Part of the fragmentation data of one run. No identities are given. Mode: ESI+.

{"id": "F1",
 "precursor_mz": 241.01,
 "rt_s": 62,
 "ions": [[134.98, 0.118], [146.34, 0.070], [151.67, 0.067], [152.99, 0.062], [162.97, 1.000], [163.01, 0.073], [163.98, 0.065], [164.97, 0.106], [180.98, 0.316], [188.45, 0.073], [188.97, 0.076], [191.16, 0.070], [201.97, 0.086], [240.92, 0.081]]}

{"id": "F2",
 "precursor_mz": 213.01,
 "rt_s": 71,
 "ions": [[90.48, 0.086], [97.99, 0.211], [99.49, 0.142], [107.00, 0.385], [108.49, 0.085], [109.00, 0.097], [116.00, 0.283], [125.01, 0.089], [137.00, 0.856], [146.01, 1.000], [146.51, 0.153], [147.00, 0.089], [176.01, 0.337], [176.51, 0.093]]}

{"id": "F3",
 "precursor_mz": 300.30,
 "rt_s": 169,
 "ions": [[118.10, 0.031], [140.14, 0.059], [162.97, 0.062], [220.93, 0.040], [221.01, 0.044], [225.11, 0.044], [229.08, 0.029], [243.72, 0.027], [245.21, 0.027], [253.61, 0.027], [257.98, 0.040], [263.74, 0.037], [264.73, 0.029], [300.28, 1.000]]}

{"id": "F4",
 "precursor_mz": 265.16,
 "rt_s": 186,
 "ions": [[100.46, 0.060], [101.00, 0.052], [124.12, 0.072], [174.13, 0.051], [175.11, 0.052], [182.11, 0.051], [203.07, 0.072], [219.10, 0.053], [226.07, 0.062], [233.16, 0.054], [244.87, 0.055], [247.13, 0.052], [263.13, 0.190], [265.14, 1.000]]}

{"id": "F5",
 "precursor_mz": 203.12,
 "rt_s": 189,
 "ions": [[81.46, 0.086], [119.08, 0.105], [143.09, 0.076], [147.02, 0.083], [152.07, 0.078], [152.56, 0.076], [162.97, 0.203], [163.11, 0.098], [164.97, 0.133], [171.06, 0.075], [172.55, 0.089], [180.56, 0.083], [202.96, 0.078], [203.10, 1.000]]}

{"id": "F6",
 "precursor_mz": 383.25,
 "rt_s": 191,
 "ions": [[90.99, 0.072], [133.07, 0.083], [148.44, 0.080], [203.02, 0.075], [203.10, 1.000], [204.11, 0.183], [219.03, 0.074], [239.12, 0.077], [247.13, 0.098], [269.90, 0.083], [305.05, 0.141], [325.14, 0.089], [327.12, 0.075], [381.18, 0.135]]}

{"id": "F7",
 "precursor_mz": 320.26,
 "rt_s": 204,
 "ions": [[123.12, 0.083], [134.98, 0.089], [148.12, 0.072], [153.07, 0.076], [162.97, 1.000], [167.05, 0.086], [177.13, 0.076], [180.98, 0.264], [182.98, 0.082], [184.97, 0.082], [240.99, 0.304], [259.00, 0.075], [290.19, 0.079], [294.71, 0.089]]}

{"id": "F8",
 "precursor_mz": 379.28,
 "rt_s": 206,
 "ions": [[108.05, 0.043], [127.12, 0.050], [156.06, 0.047], [181.08, 0.042], [209.08, 0.046], [212.99, 0.049], [218.09, 0.045], [256.08, 0.049], [263.18, 0.048], [348.50, 0.045], [350.54, 0.049], [359.19, 0.044], [377.23, 0.153], [379.24, 1.000]]}

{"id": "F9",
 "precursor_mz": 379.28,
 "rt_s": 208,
 "ions": [[123.08, 0.047], [123.12, 0.055], [170.96, 0.061], [201.02, 0.050], [223.41, 0.048], [243.09, 0.062], [251.62, 0.054], [252.06, 0.047], [256.08, 0.047], [274.58, 0.047], [301.07, 0.065], [319.45, 0.049], [377.23, 0.293], [379.25, 1.000]]}

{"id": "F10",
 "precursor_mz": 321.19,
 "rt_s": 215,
 "ions": [[162.97, 0.401], [163.99, 0.099], [176.97, 0.081], [180.98, 0.197], [223.06, 0.085], [240.99, 0.193], [242.98, 0.131], [254.45, 0.084], [258.11, 0.087], [267.14, 0.080], [277.21, 0.087], [301.18, 0.081], [319.22, 0.077], [321.17, 1.000]]}

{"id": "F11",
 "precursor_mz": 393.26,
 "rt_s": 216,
 "ions": [[52.04, 0.114], [123.05, 0.090], [202.11, 0.116], [217.08, 0.126], [225.14, 0.104], [279.16, 0.218], [291.16, 0.126], [292.17, 0.095], [305.17, 0.133], [333.21, 0.090], [347.18, 0.130], [383.01, 0.092], [391.21, 0.200], [393.22, 1.000]]}

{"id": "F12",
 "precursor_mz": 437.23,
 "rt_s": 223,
 "ions": [[95.05, 0.053], [156.89, 0.054], [190.08, 0.059], [203.19, 0.058], [207.12, 0.059], [271.40, 0.059], [298.94, 0.061], [356.76, 0.053], [361.18, 0.053], [377.06, 0.059], [378.93, 0.058], [437.11, 0.082], [437.14, 0.087], [437.19, 1.000]]}

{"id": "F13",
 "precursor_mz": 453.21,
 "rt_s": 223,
 "ions": [[126.03, 0.072], [225.08, 0.127], [232.05, 0.078], [250.94, 0.087], [259.17, 0.077], [289.14, 0.072], [328.17, 0.075], [376.22, 0.075], [387.01, 0.070], [405.93, 0.070], [423.07, 0.082], [434.21, 0.074], [451.24, 0.082], [453.17, 1.000]]}

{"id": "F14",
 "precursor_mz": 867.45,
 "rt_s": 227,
 "ions": [[107.97, 0.029], [256.23, 0.030], [301.18, 0.028], [318.06, 0.031], [375.21, 0.030], [411.56, 0.028], [445.06, 0.032], [453.17, 1.000], [454.17, 0.316], [455.17, 0.136], [517.18, 0.031], [587.13, 0.028], [718.96, 0.029], [726.73, 0.033]]}

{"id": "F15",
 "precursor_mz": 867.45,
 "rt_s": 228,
 "ions": [[207.61, 0.027], [236.96, 0.028], [365.19, 0.029], [437.19, 0.042], [442.71, 0.027], [450.28, 0.031], [451.50, 0.029], [453.10, 0.036], [453.17, 1.000], [454.17, 0.217], [455.16, 0.189], [456.17, 0.041], [631.71, 0.028], [678.95, 0.029]]}

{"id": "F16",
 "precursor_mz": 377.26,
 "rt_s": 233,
 "ions": [[153.08, 0.058], [187.12, 0.044], [197.02, 0.042], [249.24, 0.046], [253.14, 0.042], [267.17, 0.044], [309.06, 0.074], [313.18, 0.054], [319.14, 0.044], [319.91, 0.050], [343.19, 0.042], [365.57, 0.045], [375.21, 0.583], [377.23, 1.000]]}

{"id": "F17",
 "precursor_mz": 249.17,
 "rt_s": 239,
 "ions": [[95.05, 0.189], [135.05, 0.169], [140.14, 0.231], [145.10, 0.250], [147.08, 0.175], [161.06, 0.167], [162.97, 0.223], [163.11, 0.650], [179.07, 0.241], [231.14, 0.417], [233.15, 0.209], [247.14, 0.165], [249.15, 1.000], [249.18, 0.233]]}

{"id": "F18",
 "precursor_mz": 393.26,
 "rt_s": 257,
 "ions": [[205.08, 0.096], [223.13, 0.409], [223.17, 0.087], [233.15, 0.182], [251.13, 0.085], [289.18, 0.069], [305.18, 0.078], [317.17, 0.190], [318.18, 0.220], [335.18, 0.080], [347.18, 0.152], [375.21, 0.078], [391.20, 0.068], [393.22, 1.000]]}

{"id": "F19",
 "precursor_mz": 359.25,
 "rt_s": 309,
 "ions": [[139.11, 0.042], [167.11, 0.042], [177.18, 0.057], [247.13, 0.048], [260.08, 0.043], [279.20, 0.045], [288.92, 0.062], [309.30, 0.052], [312.57, 0.054], [313.16, 0.047], [329.03, 0.049], [356.90, 0.044], [357.15, 0.121], [359.22, 1.000]]}

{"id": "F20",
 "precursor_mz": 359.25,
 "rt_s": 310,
 "ions": [[156.66, 0.057], [176.35, 0.055], [179.10, 0.059], [186.53, 0.051], [197.02, 0.055], [216.02, 0.063], [226.13, 0.049], [247.25, 0.072], [258.86, 0.056], [275.03, 0.059], [299.97, 0.060], [348.05, 0.071], [357.15, 0.085], [359.22, 1.000]]}

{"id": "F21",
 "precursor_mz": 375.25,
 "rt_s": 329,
 "ions": [[114.76, 0.106], [121.11, 0.099], [184.03, 0.114], [258.89, 0.099], [262.92, 0.093], [279.17, 0.092], [288.91, 0.090], [290.18, 0.101], [290.21, 0.112], [320.97, 0.088], [331.98, 0.103], [372.06, 0.137], [373.20, 0.139], [375.21, 1.000]]}

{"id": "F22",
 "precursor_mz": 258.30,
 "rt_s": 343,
 "ions": [[56.79, 0.065], [62.31, 0.071], [71.63, 0.062], [119.09, 0.066], [135.05, 0.072], [172.09, 0.066], [179.96, 0.065], [202.09, 0.062], [237.77, 0.067], [246.20, 0.065], [250.51, 0.066], [256.26, 0.067], [256.30, 0.228], [258.28, 1.000]]}

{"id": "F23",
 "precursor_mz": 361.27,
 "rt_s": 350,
 "ions": [[143.08, 0.071], [158.96, 0.060], [189.08, 0.073], [217.12, 0.063], [226.95, 0.081], [231.09, 0.063], [242.25, 0.055], [249.95, 0.058], [273.12, 0.058], [286.30, 0.074], [328.95, 0.083], [359.21, 0.138], [361.10, 0.061], [361.23, 1.000]]}

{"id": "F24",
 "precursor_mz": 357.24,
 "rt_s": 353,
 "ions": [[156.12, 0.131], [177.97, 0.103], [220.94, 0.107], [235.16, 0.099], [245.91, 0.107], [270.01, 0.095], [318.60, 0.099], [323.03, 0.097], [331.99, 0.115], [346.13, 0.133], [357.14, 0.131], [357.17, 0.119], [357.21, 1.000], [357.28, 0.127]]}

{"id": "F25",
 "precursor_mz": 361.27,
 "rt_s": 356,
 "ions": [[127.66, 0.027], [196.31, 0.027], [234.05, 0.029], [281.02, 0.029], [281.18, 0.034], [286.31, 0.029], [303.30, 0.027], [306.51, 0.036], [309.93, 0.027], [321.15, 0.034], [322.15, 0.028], [334.17, 0.039], [359.22, 0.282], [361.23, 1.000]]}

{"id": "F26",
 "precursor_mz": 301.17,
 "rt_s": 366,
 "ions": [[196.38, 0.089], [197.97, 0.064], [215.55, 0.067], [220.93, 0.125], [229.98, 0.066], [241.10, 0.072], [245.08, 0.064], [245.10, 0.080], [259.29, 0.073], [274.07, 0.090], [292.93, 0.076], [299.20, 0.095], [299.31, 0.123], [301.14, 1.000]]}

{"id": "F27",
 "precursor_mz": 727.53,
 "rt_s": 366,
 "ions": [[183.36, 0.063], [226.94, 0.078], [274.90, 0.071], [288.93, 0.062], [317.12, 0.060], [326.72, 0.071], [336.12, 0.060], [372.17, 0.069], [446.95, 0.089], [452.91, 0.074], [600.06, 0.066], [642.10, 0.066], [727.46, 1.000], [727.56, 0.072]]}

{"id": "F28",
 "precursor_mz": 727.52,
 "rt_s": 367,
 "ions": [[146.92, 0.031], [165.13, 0.038], [288.91, 0.028], [337.13, 0.033], [342.98, 0.032], [354.93, 0.034], [379.19, 0.029], [391.24, 0.031], [414.28, 0.033], [419.18, 0.033], [455.09, 0.053], [479.26, 0.032], [586.11, 0.034], [727.46, 1.000]]}

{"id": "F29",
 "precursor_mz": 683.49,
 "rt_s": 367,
 "ions": [[139.63, 0.059], [140.07, 0.086], [177.05, 0.059], [257.14, 0.059], [263.05, 0.065], [263.10, 0.059], [447.14, 0.072], [449.23, 0.085], [555.26, 0.082], [572.19, 0.073], [596.27, 0.061], [630.64, 0.061], [681.35, 0.072], [683.43, 1.000]]}

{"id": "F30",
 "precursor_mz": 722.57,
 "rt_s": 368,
 "ions": [[252.14, 0.497], [255.12, 0.289], [257.15, 0.725], [258.15, 0.342], [371.17, 0.302], [377.23, 0.329], [392.25, 0.369], [463.22, 0.403], [473.97, 0.295], [529.41, 0.315], [621.26, 0.369], [645.77, 0.356], [722.41, 0.302], [722.50, 1.000]]}

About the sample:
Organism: Cyanobacteria
MS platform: maXis
Preparation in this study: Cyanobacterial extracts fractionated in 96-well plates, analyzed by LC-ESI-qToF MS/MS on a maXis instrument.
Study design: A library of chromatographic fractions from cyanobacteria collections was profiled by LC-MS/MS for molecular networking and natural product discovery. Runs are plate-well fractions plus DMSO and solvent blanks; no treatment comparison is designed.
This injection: method: LC-ESI-qToF MS/MS, maXis
Data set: Cyanobacteria
